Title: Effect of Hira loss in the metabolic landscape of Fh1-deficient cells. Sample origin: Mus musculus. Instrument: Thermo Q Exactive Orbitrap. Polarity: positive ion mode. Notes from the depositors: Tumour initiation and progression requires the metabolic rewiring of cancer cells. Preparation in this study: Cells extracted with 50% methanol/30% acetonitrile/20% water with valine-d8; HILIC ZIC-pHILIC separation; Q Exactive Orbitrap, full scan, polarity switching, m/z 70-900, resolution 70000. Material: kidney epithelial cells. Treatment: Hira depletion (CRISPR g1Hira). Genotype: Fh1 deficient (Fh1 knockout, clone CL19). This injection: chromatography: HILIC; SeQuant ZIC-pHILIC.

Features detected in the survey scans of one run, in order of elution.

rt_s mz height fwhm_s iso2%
460 389.056 5.1e5 36 -
460 78.785 3.2e5 24 -
460 447.050 3.2e5 21 -
460 611.052 3.0e5 24 -
460 720.054 2.4e5 22 -
460 872.074 2.1e5 22 104
461 287.043 8.4e5 27 -
461 177.043 7.6e5 33 -
461 79.007 6.7e5 31 -
461 88.076 5.4e5 10 -
461 875.070 2.1e5 13 -
462 707.074 1.9e6 36 -
462 131.047 1.1e6 21 -
462 154.050 7.9e5 27 -
462 144.065 7.0e5 44 -
462 718.057 6.0e5 31 -
462 127.050 3.9e5 37 -
462 129.054 3.5e5 21 -
462 147.065 3.5e5 19 -
462 181.037 3.4e5 24 -
462 153.066 3.1e5 38 -
462 232.042 2.3e5 23 -
462 168.065 2.2e5 35 -
463 448.050 2.2e6 34 -
463 393.050 1.2e6 30 -
463 135.066 8.3e5 22 -
463 505.047 4.8e5 30 -
463 339.047 3.0e5 23 -
465 391.053 1.1e6 30 -
465 660.062 9.6e5 34 -
465 130.050 8.5e5 27 -
465 179.040 8.5e5 30 -
466 336.052 1.8e6 30 -
466 285.046 1.3e6 29 -
466 342.044 1.2e6 29 -
466 721.053 1.2e6 35 33
466 450.047 8.7e5 29 -
466 79.228 8.3e5 31 -
466 283.049 7.8e5 31 -
466 662.059 6.9e5 37 -
466 550.061 6.9e5 30 -
466 555.054 6.7e5 21 -
466 79.450 6.5e5 31 -
466 656.068 5.9e5 34 -
466 220.118 4.9e5 31 -
466 664.056 4.6e5 24 -
466 445.053 4.0e5 15 -
466 79.672 3.3e5 15 -
466 344.042 3.0e5 21 -
466 289.040 2.7e5 27 -
466 419.551 2.4e5 23 -
466 79.227 2.0e5 21 -
466 397.044 2.0e5 28 -
466 601.067 2.0e5 24 -
467 79.021 1.5e6 6 -
467 395.047 6.9e5 30 -
467 609.055 6.6e5 30 -
467 199.108 5.7e5 28 -
467 418.553 2.9e5 22 -
467 185.097 2.0e5 17 -
469 141.066 1.5e6 48 -
469 304.086 1.1e6 5 -
469 287.060 5.2e5 6 -
469 172.097 4.0e5 79 -
469 212.063 2.6e5 7 -
469 303.090 2.4e5 6 -
469 193.095 2.0e5 5 -
470 205.068 1.8e6 6 -
470 166.086 6.6e5 81 -
470 309.042 2.6e5 5 -
470 181.097 2.5e5 39 -
470 292.035 2.3e5 5 -
472 383.217 2.1e6 72 -
472 339.620 3.8e5 6 -
472 262.143 3.1e5 22 -
472 156.102 2.4e5 14 -
472 248.169 2.0e5 10 -
473 241.154 1.3e6 51 -
473 323.174 1.2e6 48 -
473 123.055 1.1e6 50 -
473 313.175 6.3e5 49 -
473 288.143 4.6e5 48 -
473 332.185 4.4e5 33 -
473 177.054 3.5e5 16 -
473 416.156 2.5e5 7 -
473 256.165 2.3e5 8 -
473 318.154 2.1e5 14 -
474 365.206 7.1e5 52 -
474 274.187 4.6e5 17 -
474 232.117 3.4e5 27 -
474 147.022 3.4e5 13 -
474 261.159 3.4e5 20 -
474 185.092 3.3e5 45 -
474 336.147 3.2e5 9 -
474 136.062 3.1e5 29 -
474 188.092 2.7e5 30 -
474 240.142 2.4e5 26 -
474 308.196 2.3e5 33 -
474 212.069 2.2e5 12 -
474 432.279 2.1e5 8 -
